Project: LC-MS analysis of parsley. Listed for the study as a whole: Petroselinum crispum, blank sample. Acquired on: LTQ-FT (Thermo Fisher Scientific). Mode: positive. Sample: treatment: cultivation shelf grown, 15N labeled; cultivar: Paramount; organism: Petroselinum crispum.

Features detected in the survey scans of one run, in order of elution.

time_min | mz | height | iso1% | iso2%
54.60 | 664.278 | 6.3e4 | - | -
54.63 | 691.139 | 3.8e4 | - | -
54.67 | 679.254 | 5.7e4 | 42 | -
54.67 | 1083.428 | 5.2e4 | 49 | 26
54.73 | 581.259 | 4.3e4 | 34 | -
54.76 | 456.280 | 3.7e4 | 22 | -
54.82 | 614.366 | 4.0e4 | - | -
54.82 | 691.160 | 3.4e4 | - | -
54.86 | 563.140 | 3.6e4 | 35 | -
54.96 | 533.257 | 4.3e4 | 20 | -
54.96 | 733.197 | 3.6e4 | 68 | -
54.99 | 528.302 | 1.1e5 | 25 | -
54.99 | 1005.268 | 7.4e4 | 50 | 15
55.02 | 413.108 | 8.4e4 | - | -
55.02 | 937.372 | 6.1e4 | 58 | -
55.02 | 552.889 | 4.9e4 | - | -
55.02 | 619.193 | 4.5e4 | 23 | -
55.02 | 1086.440 | 4.3e4 | 50 | -
55.08 | 614.360 | 6.5e4 | - | -
55.08 | 552.927 | 5.7e4 | - | -
55.08 | 525.223 | 4.9e4 | 33 | -
55.11 | 1134.312 | 1.2e5 | 66 | -
55.11 | 953.237 | 9.7e4 | - | -
55.11 | 655.166 | 6.1e4 | 35 | -
55.11 | 471.150 | 5.4e4 | - | -
55.11 | 1011.278 | 4.9e4 | 41 | -
55.11 | 454.142 | 4.0e4 | - | -
55.11 | 1192.353 | 3.5e4 | 66 | -
55.15 | 614.332 | 7.0e4 | - | -
55.15 | 604.203 | 4.2e4 | 37 | -
55.18 | 634.214 | 1.2e5 | 36 | -
55.18 | 552.898 | 6.3e4 | - | -
55.18 | 691.122 | 6.1e4 | - | -
55.18 | 617.168 | 4.5e4 | 40 | -
55.18 | 395.091 | 4.1e4 | 27 | -
55.18 | 502.637 | 4.0e4 | - | -
55.21 | 586.105 | 5.1e4 | 93 | -
55.21 | 585.240 | 4.7e4 | 30 | -
55.24 | 614.348 | 6.4e4 | - | -
55.24 | 552.915 | 6.0e4 | - | -
